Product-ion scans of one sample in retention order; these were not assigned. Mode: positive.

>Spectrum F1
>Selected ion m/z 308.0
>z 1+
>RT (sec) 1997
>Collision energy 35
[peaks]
#1 265.7 [0.02]
#2 266.7 [0.01]
#3 271.9 [0.01]
#4 279.8 [0.01]
#5 280.8 [0.01]
#6 289.7 [0.01]
#7 290.7 [0.01]
#8 307.7 [1.00]
END

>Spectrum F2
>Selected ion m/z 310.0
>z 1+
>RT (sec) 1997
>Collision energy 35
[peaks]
#1 233.9 [0.01]
#2 263.7 [0.01]
#3 267.6 [0.02]
#4 281.8 [0.01]
#5 290.9 [0.01]
#6 291.8 [0.01]
#7 292.8 [0.01]
#8 309.7 [1.00]
END

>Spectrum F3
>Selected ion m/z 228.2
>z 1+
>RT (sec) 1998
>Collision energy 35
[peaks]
#1 227.8 [1.00]
END

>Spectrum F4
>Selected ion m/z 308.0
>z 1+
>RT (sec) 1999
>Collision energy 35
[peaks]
#1 265.6 [0.02]
#2 307.7 [1.00]
END

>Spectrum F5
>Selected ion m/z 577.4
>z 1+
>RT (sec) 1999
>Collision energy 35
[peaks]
#1 270.9 [0.16]
#2 415.0 [1.00]
END

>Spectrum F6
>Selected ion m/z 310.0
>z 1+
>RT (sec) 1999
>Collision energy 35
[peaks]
#1 267.7 [0.02]
#2 309.7 [1.00]
END

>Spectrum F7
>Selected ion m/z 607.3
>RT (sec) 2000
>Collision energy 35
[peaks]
#1 607.0 [1.00]
END

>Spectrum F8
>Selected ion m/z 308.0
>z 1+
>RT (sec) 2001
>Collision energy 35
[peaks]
#1 248.9 [0.01]
#2 265.6 [0.02]
#3 289.8 [0.01]
#4 290.8 [0.01]
#5 307.6 [1.00]
END

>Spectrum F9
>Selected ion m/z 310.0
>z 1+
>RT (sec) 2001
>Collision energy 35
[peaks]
#1 267.7 [0.02]
#2 309.7 [1.00]
END

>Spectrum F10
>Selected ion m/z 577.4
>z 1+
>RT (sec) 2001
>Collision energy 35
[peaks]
#1 270.9 [0.16]
#2 415.0 [1.00]
END

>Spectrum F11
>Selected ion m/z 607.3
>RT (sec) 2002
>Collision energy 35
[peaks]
#1 607.0 [1.00]
END

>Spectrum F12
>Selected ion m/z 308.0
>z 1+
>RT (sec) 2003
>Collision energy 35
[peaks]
#1 249.0 [0.01]
#2 265.7 [0.01]
#3 266.8 [0.01]
#4 271.8 [0.01]
#5 272.9 [0.01]
#6 279.8 [0.01]
#7 289.7 [0.01]
#8 307.7 [1.00]
END

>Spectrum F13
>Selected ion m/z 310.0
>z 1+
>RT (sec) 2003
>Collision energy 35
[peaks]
#1 267.7 [0.02]
#2 309.7 [1.00]
END

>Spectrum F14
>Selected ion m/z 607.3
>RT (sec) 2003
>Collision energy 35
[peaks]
#1 395.9 [0.01]
#2 607.0 [1.00]
END

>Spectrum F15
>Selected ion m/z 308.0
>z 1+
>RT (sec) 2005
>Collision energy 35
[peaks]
#1 265.6 [0.02]
#2 266.8 [0.01]
#3 271.8 [0.01]
#4 272.9 [0.01]
#5 289.9 [0.01]
#6 290.7 [0.01]
#7 307.7 [1.00]
END

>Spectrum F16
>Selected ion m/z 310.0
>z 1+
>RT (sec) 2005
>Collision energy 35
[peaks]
#1 263.7 [0.01]
#2 267.6 [0.02]
#3 268.8 [0.01]
#4 274.1 [0.01]
#5 292.0 [0.01]
#6 293.0 [0.01]
#7 309.6 [1.00]
END

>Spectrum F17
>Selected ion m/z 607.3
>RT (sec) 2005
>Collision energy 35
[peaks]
#1 396.0 [0.01]
#2 607.0 [1.00]
END

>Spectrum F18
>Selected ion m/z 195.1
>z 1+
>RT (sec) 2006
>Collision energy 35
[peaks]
#1 122.9 [0.01]
#2 166.8 [0.01]
#3 194.7 [1.00]
END

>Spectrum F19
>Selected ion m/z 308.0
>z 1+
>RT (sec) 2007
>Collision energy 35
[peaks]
#1 248.8 [0.01]
#2 261.8 [0.01]
#3 265.6 [0.01]
#4 279.7 [0.01]
#5 289.8 [0.01]
#6 290.9 [0.01]
#7 307.7 [1.00]
END

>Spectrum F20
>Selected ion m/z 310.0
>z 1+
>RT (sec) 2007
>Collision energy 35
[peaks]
#1 267.7 [0.02]
#2 281.8 [0.01]
#3 291.7 [0.01]
#4 292.7 [0.01]
#5 309.7 [1.00]
END

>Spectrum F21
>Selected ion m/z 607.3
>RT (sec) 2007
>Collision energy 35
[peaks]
#1 607.1 [1.00]
END

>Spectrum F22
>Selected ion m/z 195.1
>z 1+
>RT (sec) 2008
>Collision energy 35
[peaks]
#1 111.0 [0.01]
#2 122.9 [0.01]
#3 124.8 [0.01]
#4 136.9 [0.01]
#5 194.8 [1.00]
END

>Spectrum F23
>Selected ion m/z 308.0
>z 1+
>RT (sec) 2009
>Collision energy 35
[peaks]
#1 265.6 [0.02]
#2 307.7 [1.00]
END

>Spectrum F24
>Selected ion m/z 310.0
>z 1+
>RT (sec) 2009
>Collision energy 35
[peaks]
#1 263.8 [0.01]
#2 267.6 [0.02]
#3 273.8 [0.01]
#4 281.7 [0.01]
#5 291.8 [0.01]
#6 292.7 [0.01]
#7 309.7 [1.00]
END

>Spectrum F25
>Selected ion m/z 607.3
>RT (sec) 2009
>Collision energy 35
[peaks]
#1 607.0 [1.00]
END

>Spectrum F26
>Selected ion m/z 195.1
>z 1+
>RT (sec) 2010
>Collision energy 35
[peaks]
#1 136.8 [0.01]
#2 149.1 [0.01]
#3 166.9 [0.01]
#4 178.0 [0.01]
#5 194.7 [1.00]
END

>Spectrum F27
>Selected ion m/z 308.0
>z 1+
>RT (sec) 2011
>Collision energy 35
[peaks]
#1 265.7 [0.02]
#2 266.8 [0.01]
#3 272.8 [0.01]
#4 279.8 [0.01]
#5 289.7 [0.01]
#6 290.9 [0.01]
#7 307.6 [1.00]
END

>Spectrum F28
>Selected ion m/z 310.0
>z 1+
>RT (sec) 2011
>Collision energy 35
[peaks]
#1 251.8 [0.01]
#2 263.8 [0.01]
#3 267.7 [0.02]
#4 281.8 [0.01]
#5 291.8 [0.01]
#6 292.9 [0.01]
#7 309.6 [1.00]
END

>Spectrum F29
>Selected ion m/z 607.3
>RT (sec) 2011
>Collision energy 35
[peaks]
#1 607.0 [1.00]
END

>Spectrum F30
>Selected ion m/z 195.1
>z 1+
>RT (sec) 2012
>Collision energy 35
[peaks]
#1 108.9 [0.01]
#2 123.0 [0.01]
#3 136.9 [0.01]
#4 150.8 [0.01]
#5 152.9 [0.01]
#6 175.0 [0.01]
#7 194.7 [1.00]
END

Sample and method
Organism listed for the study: Solanum lycopersicum
Mass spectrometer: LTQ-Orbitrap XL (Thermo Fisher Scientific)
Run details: cultivar: Micro-Tom; tissue: fruit; ecotype: Micro-Tom; dev stage: stage 4 fruit; organism: Solanum lycopersicum
Study: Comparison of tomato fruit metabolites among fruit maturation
